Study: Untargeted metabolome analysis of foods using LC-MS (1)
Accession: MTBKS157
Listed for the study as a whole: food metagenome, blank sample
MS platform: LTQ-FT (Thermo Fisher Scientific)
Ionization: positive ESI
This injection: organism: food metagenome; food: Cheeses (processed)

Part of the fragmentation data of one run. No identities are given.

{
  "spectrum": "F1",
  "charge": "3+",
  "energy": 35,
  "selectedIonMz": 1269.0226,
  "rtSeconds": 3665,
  "ions": {"1130.7300": 8.6,"1387.3508": 14.3,"1472.9054": 8.3,"1545.6389": 10.7,"1952.7015": 8.3,"1967.9132": 100.0,"1970.4924": 10.5,"1972.8993": 12.4,"1980.7255": 13.1,"1985.2511": 72.9}
}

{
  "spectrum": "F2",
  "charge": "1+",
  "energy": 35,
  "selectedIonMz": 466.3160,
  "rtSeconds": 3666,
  "ions": {"355.4094": 5.7,"373.3367": 5.3,"412.3633": 17.6,"430.2982": 90.5,"448.2456": 100.0}
}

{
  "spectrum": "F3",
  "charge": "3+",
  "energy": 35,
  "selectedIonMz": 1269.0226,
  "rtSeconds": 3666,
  "ions": {"1032.6360": 53.8,"1130.9340": 21.1,"1138.6100": 19.3,"1301.6532": 24.0,"1387.6515": 60.0,"1472.8055": 26.1,"1545.7552": 24.2,"1979.0768": 100.0,"1990.5380": 19.4,"1998.4281": 61.6}
}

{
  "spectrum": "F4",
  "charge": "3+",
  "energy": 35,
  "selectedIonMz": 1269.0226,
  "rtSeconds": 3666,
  "ions": {"1032.6626": 100.0,"1033.6935": 29.3,"1131.0411": 31.5,"1138.6646": 32.4,"1301.6143": 26.2,"1387.5597": 93.5,"1388.2819": 36.5,"1472.7632": 27.8,"1545.7891": 27.1,"1957.0046": 43.8}
}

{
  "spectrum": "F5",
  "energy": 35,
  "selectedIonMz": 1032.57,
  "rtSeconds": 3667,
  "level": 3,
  "ions": {"440.1727": 28.0,"523.3782": 23.6,"636.7254": 17.0,"725.4830": 18.9,"785.6692": 27.8,"816.2794": 17.9,"933.8212": 30.4,"970.5408": 19.4,"1004.6460": 23.9,"1014.5795": 100.0}
}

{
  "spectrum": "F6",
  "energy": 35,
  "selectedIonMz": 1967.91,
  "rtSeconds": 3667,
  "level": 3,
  "ions": {"1763.1392": 60.0,"1842.8232": 27.8,"1887.5278": 54.2,"1936.5710": 82.7,"1937.3860": 95.8,"1940.2683": 100.0,"1941.5237": 49.8,"1948.1377": 15.1,"1953.3049": 49.3,"1957.9795": 44.0}
}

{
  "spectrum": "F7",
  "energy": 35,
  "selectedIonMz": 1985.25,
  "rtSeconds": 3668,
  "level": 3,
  "ions": {"1881.6724": 7.2,"1887.2456": 17.5,"1923.7651": 19.2,"1941.4280": 20.3,"1943.7180": 12.4,"1950.7798": 8.8,"1951.6785": 100.0,"1955.8191": 14.6,"1958.1252": 15.9,"1976.8992": 35.2}
}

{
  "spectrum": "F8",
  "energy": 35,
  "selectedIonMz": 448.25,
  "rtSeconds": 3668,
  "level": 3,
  "ions": {"373.2475": 4.9,"412.3456": 37.1,"430.3625": 100.0}
}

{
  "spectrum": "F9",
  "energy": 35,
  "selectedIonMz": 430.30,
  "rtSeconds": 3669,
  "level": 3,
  "ions": {"337.3535": 14.0,"412.3934": 100.0}
}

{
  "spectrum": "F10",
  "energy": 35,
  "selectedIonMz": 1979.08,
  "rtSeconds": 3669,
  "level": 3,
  "ions": {"1921.9143": 8.3,"1941.2866": 9.8,"1946.0115": 100.0,"1947.9441": 6.4,"1951.3997": 9.7,"1966.6506": 5.6,"1969.8972": 31.8}
}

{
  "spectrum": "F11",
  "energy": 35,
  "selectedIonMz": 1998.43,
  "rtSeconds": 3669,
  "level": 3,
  "ions": {"1894.7214": 46.0,"1923.7954": 21.7,"1937.5125": 19.2,"1951.2263": 25.3,"1952.6904": 63.7,"1961.3645": 63.8,"1963.7861": 20.3,"1972.2202": 54.2,"1981.3264": 100.0,"1985.5020": 28.0}
}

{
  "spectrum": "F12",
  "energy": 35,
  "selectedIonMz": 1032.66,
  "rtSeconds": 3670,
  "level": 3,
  "ions": {"606.6948": 31.6,"620.5236": 32.7,"638.3397": 53.7,"779.3582": 29.1,"785.7516": 69.1,"834.4580": 41.3,"838.4924": 30.7,"933.7711": 36.1,"1004.8639": 30.6,"1014.5917": 100.0}
}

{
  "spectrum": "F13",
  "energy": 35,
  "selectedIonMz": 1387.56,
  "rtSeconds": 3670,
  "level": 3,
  "ions": {"392.8700": 73.5,"601.6514": 48.3,"603.3807": 61.8,"1040.6281": 56.8,"1167.0663": 49.3,"1195.3134": 57.7,"1301.7792": 67.0,"1358.6655": 49.3,"1368.8779": 47.5,"1370.3092": 100.0}
}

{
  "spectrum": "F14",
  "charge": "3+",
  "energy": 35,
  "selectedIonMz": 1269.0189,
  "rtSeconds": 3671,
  "ions": {"1032.7830": 100.0,"1130.6328": 34.3,"1138.5765": 42.0,"1301.5105": 52.8,"1387.2739": 84.7,"1472.7650": 41.6,"1545.7251": 46.7,"1895.9803": 44.6,"1903.7313": 60.2,"1989.2693": 48.4}
}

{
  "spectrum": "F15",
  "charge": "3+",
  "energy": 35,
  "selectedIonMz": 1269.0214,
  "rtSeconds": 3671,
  "ions": {"1032.4951": 11.8,"1387.3221": 8.6,"1859.7286": 14.6,"1910.9244": 23.2,"1918.1628": 23.8,"1960.8821": 40.2,"1974.6960": 13.3,"1979.4200": 8.8,"1982.3840": 7.8,"1998.6317": 100.0}
}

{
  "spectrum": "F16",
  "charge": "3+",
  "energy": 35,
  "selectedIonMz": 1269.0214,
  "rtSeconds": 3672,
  "ions": {"1032.6613": 67.7,"1033.6439": 19.8,"1138.4985": 30.8,"1301.5809": 26.0,"1387.5355": 71.6,"1472.7672": 22.8,"1545.7290": 20.1,"1977.1630": 18.5,"1987.1432": 40.7,"1988.9523": 100.0}
}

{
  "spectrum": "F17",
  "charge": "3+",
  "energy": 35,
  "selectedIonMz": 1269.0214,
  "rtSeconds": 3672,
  "ions": {"1032.6024": 73.9,"1033.6851": 33.5,"1138.5569": 28.3,"1167.4377": 22.5,"1301.6296": 28.1,"1387.6302": 100.0,"1388.3810": 29.7,"1472.7825": 28.7,"1473.8284": 22.8,"1545.7101": 22.4}
}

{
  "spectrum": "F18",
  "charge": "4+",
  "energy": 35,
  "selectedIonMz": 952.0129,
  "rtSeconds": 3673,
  "ions": {"737.2067": 21.5,"925.2224": 17.6,"1032.6733": 37.8,"1301.4547": 16.4,"1951.8367": 17.7,"1957.3876": 67.8,"1972.0507": 17.3,"1980.6996": 35.9,"1990.7072": 16.5,"1992.8370": 100.0}
}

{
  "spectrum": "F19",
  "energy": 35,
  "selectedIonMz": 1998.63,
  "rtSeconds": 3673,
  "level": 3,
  "ions": {"1878.0444": 5.4,"1913.7336": 6.8,"1940.2732": 100.0,"1955.8596": 12.9,"1957.3179": 5.3,"1959.0002": 4.5,"1964.8071": 4.6,"1977.4216": 28.5,"1987.7585": 16.2,"1990.6150": 20.0}
}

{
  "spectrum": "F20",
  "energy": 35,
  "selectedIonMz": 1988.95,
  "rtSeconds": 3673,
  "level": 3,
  "ions": {"1828.9214": 7.5,"1839.9919": 22.8,"1856.5244": 35.9,"1884.6033": 9.2,"1963.1550": 7.8,"1966.9329": 100.0,"1968.0574": 10.6,"1975.6057": 39.0,"1977.8484": 8.9,"1985.2197": 30.0}
}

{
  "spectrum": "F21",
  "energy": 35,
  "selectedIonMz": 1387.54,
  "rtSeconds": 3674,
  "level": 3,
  "ions": {"847.6310": 75.0,"852.0291": 43.6,"864.5022": 44.5,"925.7714": 64.9,"948.2003": 55.6,"1074.5942": 49.9,"1138.8435": 100.0,"1161.9351": 76.5,"1228.6565": 59.1,"1301.6740": 67.3}
}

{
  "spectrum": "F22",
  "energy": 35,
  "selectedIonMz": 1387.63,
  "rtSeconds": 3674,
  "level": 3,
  "ions": {"479.3573": 4.8,"763.8975": 14.1,"1228.6034": 51.1,"1284.7415": 10.8,"1301.6011": 100.0,"1370.6866": 7.5}
}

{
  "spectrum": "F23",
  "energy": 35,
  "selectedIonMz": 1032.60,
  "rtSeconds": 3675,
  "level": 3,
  "ions": {"537.3322": 16.8,"607.6132": 12.0,"620.4858": 32.1,"895.4907": 16.5,"925.3682": 10.4,"935.5238": 13.1,"988.7190": 12.4,"996.8701": 16.5,"1014.5956": 100.0,"1015.6299": 22.7}
}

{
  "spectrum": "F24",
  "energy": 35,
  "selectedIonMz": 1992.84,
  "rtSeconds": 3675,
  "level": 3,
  "ions": {"1797.7090": 18.8,"1830.6108": 40.0,"1879.6182": 19.5,"1890.1721": 20.8,"1923.5962": 37.8,"1962.8313": 44.4,"1963.8760": 54.6,"1965.0286": 100.0,"1988.9255": 17.5,"1990.5486": 75.1}
}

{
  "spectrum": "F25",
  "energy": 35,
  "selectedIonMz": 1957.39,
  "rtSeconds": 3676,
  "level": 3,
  "ions": {"1585.5435": 27.9,"1761.8105": 26.6,"1769.3413": 23.5,"1821.8589": 100.0,"1880.5051": 44.2,"1906.4797": 17.8,"1911.7742": 19.2,"1924.3423": 69.5,"1932.2676": 50.0,"1948.9775": 53.8}
}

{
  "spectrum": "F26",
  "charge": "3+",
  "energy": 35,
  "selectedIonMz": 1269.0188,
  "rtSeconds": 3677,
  "ions": {"1032.6642": 56.0,"1033.6565": 28.1,"1138.3977": 22.0,"1301.6028": 23.4,"1387.7583": 48.3,"1388.4181": 24.5,"1472.7017": 23.8,"1473.6884": 19.9,"1545.7296": 25.0,"1961.7595": 100.0}
}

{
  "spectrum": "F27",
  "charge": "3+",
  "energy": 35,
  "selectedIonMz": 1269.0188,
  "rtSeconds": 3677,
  "ions": {"1792.4758": 17.6,"1807.8146": 18.5,"1870.5027": 10.8,"1909.5699": 56.1,"1942.1956": 99.0,"1956.5354": 11.0,"1965.2408": 11.0,"1983.8167": 100.0,"1986.5951": 17.8,"1996.2057": 13.0}
}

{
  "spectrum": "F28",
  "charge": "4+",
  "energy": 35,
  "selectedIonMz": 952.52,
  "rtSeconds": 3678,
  "ions": {"818.6374": 35.7,"925.1682": 69.6,"933.6443": 42.7,"1032.6931": 77.1,"1387.6151": 28.2,"1932.8519": 51.7,"1952.9338": 58.4,"1969.8538": 48.4,"1979.3118": 100.0,"1983.9943": 73.1}
}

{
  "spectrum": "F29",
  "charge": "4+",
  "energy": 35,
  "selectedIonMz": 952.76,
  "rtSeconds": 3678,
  "ions": {"737.0660": 53.7,"919.8310": 27.5,"925.4172": 38.4,"927.3404": 26.4,"933.5438": 35.0,"1032.5372": 100.0,"1033.6462": 28.4,"1301.5634": 44.4,"1956.9381": 88.5,"1981.5172": 22.1}
}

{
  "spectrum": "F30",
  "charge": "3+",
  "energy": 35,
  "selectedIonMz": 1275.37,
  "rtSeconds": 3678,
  "ions": {"1884.5027": 5.1,"1887.2343": 13.6,"1897.3312": 16.4,"1902.2849": 5.1,"1903.5294": 20.1,"1924.0725": 7.9,"1935.1892": 100.0,"1950.2277": 6.6,"1980.3054": 10.3,"1981.7892": 10.7}
}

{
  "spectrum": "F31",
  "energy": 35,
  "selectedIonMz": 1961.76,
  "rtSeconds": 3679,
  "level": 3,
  "ions": {"1808.7415": 9.9,"1830.8762": 27.3,"1843.6738": 27.7,"1880.8066": 18.7,"1892.3455": 100.0,"1927.3855": 10.1,"1931.2673": 10.3,"1939.7415": 56.5,"1944.1841": 11.0,"1957.2205": 7.5}
}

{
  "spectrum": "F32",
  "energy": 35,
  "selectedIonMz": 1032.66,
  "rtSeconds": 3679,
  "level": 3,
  "ions": {"330.9832": 19.5,"493.3196": 17.9,"620.3560": 42.2,"638.2986": 22.4,"707.7117": 20.9,"725.3683": 19.3,"933.6139": 26.7,"1004.6484": 63.7,"1014.2671": 100.0,"1015.0302": 92.0}
}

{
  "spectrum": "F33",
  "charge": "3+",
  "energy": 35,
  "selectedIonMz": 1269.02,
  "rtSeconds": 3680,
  "ions": {"1230.2268": 11.0,"1918.3298": 82.2,"1924.5419": 21.2,"1937.7772": 20.3,"1942.0419": 100.0,"1947.6506": 11.2,"1949.3821": 12.0,"1979.4935": 35.5,"1982.7917": 15.9,"1991.1960": 32.9}
}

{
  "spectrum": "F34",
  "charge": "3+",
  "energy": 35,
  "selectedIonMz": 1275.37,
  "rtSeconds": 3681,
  "ions": {"1173.2017": 9.7,"1475.1206": 6.9,"1782.6355": 19.3,"1833.3004": 14.2,"1904.6378": 100.0,"1909.3889": 9.8,"1923.7733": 57.9,"1958.7057": 9.1,"1974.2103": 52.6,"1993.7911": 8.2}
}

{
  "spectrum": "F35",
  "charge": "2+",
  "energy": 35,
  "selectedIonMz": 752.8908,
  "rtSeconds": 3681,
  "ions": {"695.4163": 33.3,"697.6413": 39.6,"699.0112": 62.9,"699.9243": 30.4,"713.4045": 65.8,"718.7161": 41.7,"735.2244": 54.2,"806.1164": 100.0,"837.5604": 28.4,"1012.8384": 60.0}
}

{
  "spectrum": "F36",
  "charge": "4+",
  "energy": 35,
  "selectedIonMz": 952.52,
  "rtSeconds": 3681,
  "ions": {"1032.5959": 17.1,"1903.8646": 26.4,"1917.4133": 11.0,"1961.4012": 13.0,"1962.3787": 15.5,"1977.1935": 33.5,"1981.4020": 20.4,"1986.5563": 100.0,"1990.4254": 32.5,"1993.7604": 49.0}
}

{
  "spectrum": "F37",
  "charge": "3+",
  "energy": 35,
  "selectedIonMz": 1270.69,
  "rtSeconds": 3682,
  "ions": {"1032.5680": 44.8,"1033.6018": 36.7,"1131.2256": 21.3,"1302.6399": 20.3,"1388.0229": 64.7,"1388.8054": 22.1,"1938.5416": 22.0,"1962.7670": 27.8,"1990.8842": 65.2,"1994.2784": 100.0}
}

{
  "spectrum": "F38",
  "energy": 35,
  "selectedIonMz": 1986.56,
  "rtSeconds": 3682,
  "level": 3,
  "ions": {"1873.5789": 10.5,"1888.1533": 17.1,"1935.9863": 8.1,"1939.9890": 100.0,"1942.7097": 20.3,"1952.2446": 36.6,"1963.4421": 19.6,"1969.0632": 35.6,"1972.0813": 10.1,"1976.7888": 68.8}
}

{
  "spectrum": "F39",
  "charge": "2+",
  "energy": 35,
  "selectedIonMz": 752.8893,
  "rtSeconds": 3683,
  "ions": {"582.6567": 21.8,"669.8604": 27.8,"699.2836": 100.0,"806.6074": 87.5,"828.4952": 22.8,"834.9427": 42.3,"959.1060": 21.1,"1012.4742": 44.8,"1052.0842": 34.9,"1069.1007": 39.9}
}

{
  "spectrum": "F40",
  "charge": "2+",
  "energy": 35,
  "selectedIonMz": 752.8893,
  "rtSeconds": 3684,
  "ions": {"600.2237": 14.1,"641.4952": 5.6,"698.7333": 10.1,"699.3598": 85.9,"714.0604": 5.5,"735.4254": 13.3,"770.3017": 13.0,"806.4444": 100.0,"905.3690": 5.5,"1052.4349": 10.2}
}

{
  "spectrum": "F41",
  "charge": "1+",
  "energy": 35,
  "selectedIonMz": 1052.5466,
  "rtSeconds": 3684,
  "ions": {"491.3527": 23.8,"562.3682": 7.1,"570.2729": 9.7,"717.5508": 5.2,"735.4109": 100.0,"788.4541": 10.8,"806.5525": 22.5,"887.4979": 41.1,"984.6138": 7.0,"1034.1661": 8.8}
}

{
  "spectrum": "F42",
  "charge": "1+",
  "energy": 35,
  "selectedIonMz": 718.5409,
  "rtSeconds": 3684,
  "ions": {"576.9771": 18.3,"577.6873": 100.0,"684.1108": 4.2}
}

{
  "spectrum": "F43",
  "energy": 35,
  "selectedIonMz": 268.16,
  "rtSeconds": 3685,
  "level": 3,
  "ions": {"212.0809": 100.0,"252.2054": 5.8}
}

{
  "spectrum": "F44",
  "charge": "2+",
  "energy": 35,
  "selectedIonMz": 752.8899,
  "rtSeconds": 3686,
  "ions": {"637.1407": 12.1,"699.3201": 82.7,"713.3783": 28.6,"735.4007": 12.0,"770.2548": 11.6,"806.4918": 100.0,"836.9326": 39.3,"905.4958": 16.4,"1013.2435": 14.9,"1069.6008": 9.2}
}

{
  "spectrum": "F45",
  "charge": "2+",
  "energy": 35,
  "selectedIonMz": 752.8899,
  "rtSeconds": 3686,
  "ions": {"600.2568": 11.1,"699.2170": 100.0,"735.5629": 9.4,"741.5739": 7.5,"770.1811": 10.3,"806.4327": 81.8,"905.4959": 8.2,"1052.4341": 8.9,"1240.4746": 6.1,"1339.4659": 7.7}
}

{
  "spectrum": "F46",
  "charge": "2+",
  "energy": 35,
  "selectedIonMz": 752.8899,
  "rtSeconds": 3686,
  "ions": {"600.0640": 19.1,"641.7849": 11.6,"670.4678": 9.9,"699.3594": 87.3,"700.3281": 85.2,"806.4083": 92.7,"807.4153": 100.0,"1014.2434": 13.2,"1015.5919": 12.3,"1052.8175": 12.9}
}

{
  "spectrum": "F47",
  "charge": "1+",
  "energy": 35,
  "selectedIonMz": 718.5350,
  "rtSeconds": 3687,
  "ions": {"577.5656": 100.0}
}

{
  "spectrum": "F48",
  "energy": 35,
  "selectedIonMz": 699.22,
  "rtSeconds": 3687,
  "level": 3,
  "ions": {"453.1592": 6.2,"572.1576": 10.6,"600.2531": 100.0}
}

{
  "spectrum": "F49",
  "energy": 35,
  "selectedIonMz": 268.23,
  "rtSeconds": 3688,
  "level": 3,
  "ions": {"212.0411": 100.0,"252.1570": 6.8}
}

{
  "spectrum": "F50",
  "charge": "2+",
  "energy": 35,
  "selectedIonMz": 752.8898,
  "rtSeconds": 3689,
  "ions": {"600.1870": 7.4,"699.1997": 89.5,"700.1375": 11.9,"714.1559": 5.5,"770.3419": 7.8,"806.4338": 100.0,"823.4565": 10.0,"905.5345": 5.3,"1052.5280": 6.3,"1339.6298": 6.1}
}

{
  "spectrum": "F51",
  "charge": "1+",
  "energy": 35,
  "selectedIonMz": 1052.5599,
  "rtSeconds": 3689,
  "ions": {"425.2646": 6.4,"471.3981": 6.0,"491.2987": 29.9,"570.2102": 25.2,"641.2024": 5.7,"735.5171": 100.0,"788.4520": 16.1,"806.3773": 25.1,"887.4092": 55.6,"1009.0918": 8.1}
}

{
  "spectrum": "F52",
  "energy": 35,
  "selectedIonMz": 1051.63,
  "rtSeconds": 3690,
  "ions": {"327.2709": 42.5,"576.3275": 56.9,"629.4066": 40.8,"788.1243": 100.0,"816.4818": 94.2,"888.5134": 90.3,"904.4626": 51.8,"964.0585": 82.6,"1033.8674": 52.4,"1037.4269": 35.5}
}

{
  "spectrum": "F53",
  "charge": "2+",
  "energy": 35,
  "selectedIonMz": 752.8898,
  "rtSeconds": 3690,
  "ions": {"670.9210": 12.0,"672.0911": 15.1,"699.2774": 76.4,"700.2791": 86.3,"771.2692": 11.1,"806.4518": 75.2,"807.4339": 100.0,"906.5583": 12.5,"1053.6213": 22.9,"1241.2833": 10.4}
}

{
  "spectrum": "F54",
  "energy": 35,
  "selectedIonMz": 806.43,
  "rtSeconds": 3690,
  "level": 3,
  "ions": {"326.2624": 13.2,"491.4157": 25.7,"498.4362": 6.4,"524.1462": 5.3,"542.3865": 11.0,"570.2104": 7.9,"613.4407": 12.2,"623.6108": 21.2,"638.4175": 32.9,"641.5285": 100.0}
}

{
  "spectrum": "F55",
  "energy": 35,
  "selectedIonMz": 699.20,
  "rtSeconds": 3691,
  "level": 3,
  "ions": {"453.1319": 12.5,"571.9454": 11.5,"600.2512": 100.0,"671.2562": 4.1}
}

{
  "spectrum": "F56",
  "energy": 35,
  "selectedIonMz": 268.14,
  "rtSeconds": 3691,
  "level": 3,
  "ions": {"212.0645": 100.0,"252.1557": 6.1}
}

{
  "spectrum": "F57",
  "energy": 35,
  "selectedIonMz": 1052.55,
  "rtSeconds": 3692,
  "ions": {"471.3275": 10.8,"491.3176": 28.9,"570.4642": 19.4,"643.7095": 23.9,"735.0090": 20.8,"735.6180": 100.0,"788.4185": 10.4,"806.4088": 27.4,"887.4230": 38.8,"1035.1780": 19.0}
}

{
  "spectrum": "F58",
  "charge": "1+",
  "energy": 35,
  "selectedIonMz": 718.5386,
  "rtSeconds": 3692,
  "ions": {"577.5485": 100.0}
}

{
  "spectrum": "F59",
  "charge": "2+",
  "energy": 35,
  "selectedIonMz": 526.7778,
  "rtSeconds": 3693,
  "ions": {"444.2354": 22.9,"469.4126": 19.9,"491.3456": 67.9,"562.3846": 84.6,"582.5203": 26.5,"695.2781": 19.0,"740.5815": 17.7,"788.4105": 33.9,"809.6738": 18.6,"887.5046": 100.0}
}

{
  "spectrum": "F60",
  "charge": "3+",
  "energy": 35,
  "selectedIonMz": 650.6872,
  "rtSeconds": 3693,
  "ions": {"246.9688": 5.0,"545.0495": 5.3,"569.0025": 25.2,"816.9414": 33.3,"817.6932": 45.5,"852.8002": 100.0,"853.6572": 16.6,"1915.8365": 4.2,"1922.0831": 5.0,"1928.1531": 15.6}
}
